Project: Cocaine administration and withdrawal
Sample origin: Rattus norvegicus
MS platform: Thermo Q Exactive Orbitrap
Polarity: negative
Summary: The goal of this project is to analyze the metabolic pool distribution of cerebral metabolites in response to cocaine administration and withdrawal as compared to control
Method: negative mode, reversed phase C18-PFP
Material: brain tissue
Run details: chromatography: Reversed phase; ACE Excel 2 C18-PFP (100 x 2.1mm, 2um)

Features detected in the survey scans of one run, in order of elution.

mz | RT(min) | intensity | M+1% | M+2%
431.9 | 0.61 | 1.2e4 | - | -
684.3 | 0.61 | 8.9e3 | - | -
155.2 | 0.61 | 5.7e3 | - | -
462.0 | 0.61 | 5.6e3 | - | -
355.8 | 0.61 | 4.9e4 | - | -
238.0 | 0.61 | 3.4e4 | - | -
484.9 | 0.61 | 2.8e4 | - | -
336.0 | 0.61 | 2.8e4 | - | -
203.1 | 0.61 | 1.8e4 | - | -
254.2 | 0.61 | 1.8e4 | - | -
190.1 | 0.61 | 1.6e4 | - | -
656.7 | 0.61 | 1.5e4 | - | -
671.8 | 0.61 | 1.2e4 | - | -
672.8 | 0.61 | 1.0e4 | - | -
723.7 | 0.61 | 8.8e3 | - | -
590.1 | 0.61 | 8.5e3 | - | -
241.1 | 0.62 | 4.1e4 | - | -
591.9 | 0.62 | 3.2e4 | - | -
193.1 | 0.62 | 3.1e4 | - | -
160.1 | 0.62 | 3.1e4 | - | -
623.0 | 0.62 | 2.7e4 | - | -
427.0 | 0.62 | 2.6e4 | - | -
446.8 | 0.62 | 1.2e4 | - | -
264.1 | 0.62 | 6.3e3 | - | -
854.1 | 0.62 | 5.9e3 | - | -
308.1 | 0.63 | 5.1e4 | - | -
329.0 | 0.63 | 3.4e4 | - | -
257.0 | 0.63 | 2.7e4 | - | -
159.0 | 0.63 | 2.4e4 | - | -
154.0 | 0.63 | 1.3e4 | - | -
515.9 | 0.63 | 1.3e4 | - | -
361.0 | 0.63 | 4.5e4 | - | -
390.2 | 0.63 | 3.4e4 | - | -
391.9 | 0.63 | 3.1e4 | - | -
207.0 | 0.63 | 2.9e4 | - | -
204.0 | 0.63 | 2.5e4 | - | -
502.0 | 0.63 | 2.4e4 | - | -
253.0 | 0.63 | 2.2e4 | - | -
323.1 | 0.63 | 2.1e4 | 17 | -
220.1 | 0.63 | 1.3e4 | - | -
480.1 | 0.64 | 2.0e4 | - | -
309.2 | 0.64 | 2.0e4 | - | -
413.1 | 0.64 | 1.9e4 | - | -
201.0 | 0.65 | 4.9e4 | - | -
251.1 | 0.65 | 3.4e4 | - | -
208.0 | 0.65 | 3.2e4 | - | -
614.0 | 0.65 | 2.8e4 | - | -
287.0 | 0.65 | 2.6e4 | - | -
266.1 | 0.65 | 2.4e4 | - | -
230.0 | 0.65 | 2.4e4 | - | -
272.1 | 0.65 | 2.2e4 | - | -
463.8 | 0.65 | 2.1e4 | - | -
717.1 | 0.65 | 2.1e4 | - | -
199.0 | 0.65 | 1.9e4 | - | -
274.1 | 0.65 | 1.8e4 | - | -
221.1 | 0.65 | 1.7e4 | - | -
295.0 | 0.65 | 1.7e4 | - | -
266.9 | 0.65 | 5.1e4 | - | -
283.0 | 0.65 | 4.9e4 | - | -
183.0 | 0.65 | 4.7e4 | - | -
319.9 | 0.65 | 4.3e4 | - | -
224.0 | 0.65 | 4.3e4 | - | -
451.0 | 0.65 | 4.2e4 | - | -
689.6 | 0.65 | 3.9e4 | - | -
329.9 | 0.65 | 3.9e4 | - | -
880.9 | 0.65 | 3.8e4 | - | -
388.9 | 0.65 | 3.7e4 | - | -
708.5 | 0.65 | 3.7e4 | 48 | -
352.0 | 0.65 | 3.6e4 | - | -
882.9 | 0.65 | 3.5e4 | - | -
720.8 | 0.65 | 3.5e4 | - | -
762.9 | 0.65 | 3.3e4 | - | -
757.8 | 0.65 | 3.2e4 | 64 | -
407.9 | 0.65 | 3.1e4 | - | -
445.2 | 0.65 | 3.1e4 | - | -
471.0 | 0.65 | 3.0e4 | - | -
635.8 | 0.65 | 3.0e4 | - | -
488.9 | 0.65 | 3.0e4 | - | -
550.9 | 0.65 | 3.0e4 | - | -
731.2 | 0.65 | 2.9e4 | - | -
628.1 | 0.65 | 2.9e4 | 44 | -
839.8 | 0.65 | 2.8e4 | - | -
282.1 | 0.65 | 2.7e4 | - | -
144.0 | 0.65 | 2.7e4 | - | -
629.6 | 0.65 | 2.7e4 | - | -
676.7 | 0.65 | 2.7e4 | - | -
775.7 | 0.65 | 2.7e4 | - | -
828.6 | 0.65 | 2.6e4 | - | -
416.9 | 0.65 | 2.6e4 | - | -
492.0 | 0.65 | 2.6e4 | - | -
831.8 | 0.65 | 2.5e4 | - | -
525.7 | 0.65 | 2.5e4 | - | -
321.0 | 0.65 | 2.5e4 | - | -
809.8 | 0.65 | 2.5e4 | - | -
510.9 | 0.65 | 2.4e4 | - | -
781.5 | 0.65 | 2.4e4 | - | -
229.0 | 0.65 | 2.4e4 | - | -
788.5 | 0.65 | 2.4e4 | - | -
725.8 | 0.65 | 2.3e4 | - | -
475.9 | 0.65 | 2.3e4 | - | -
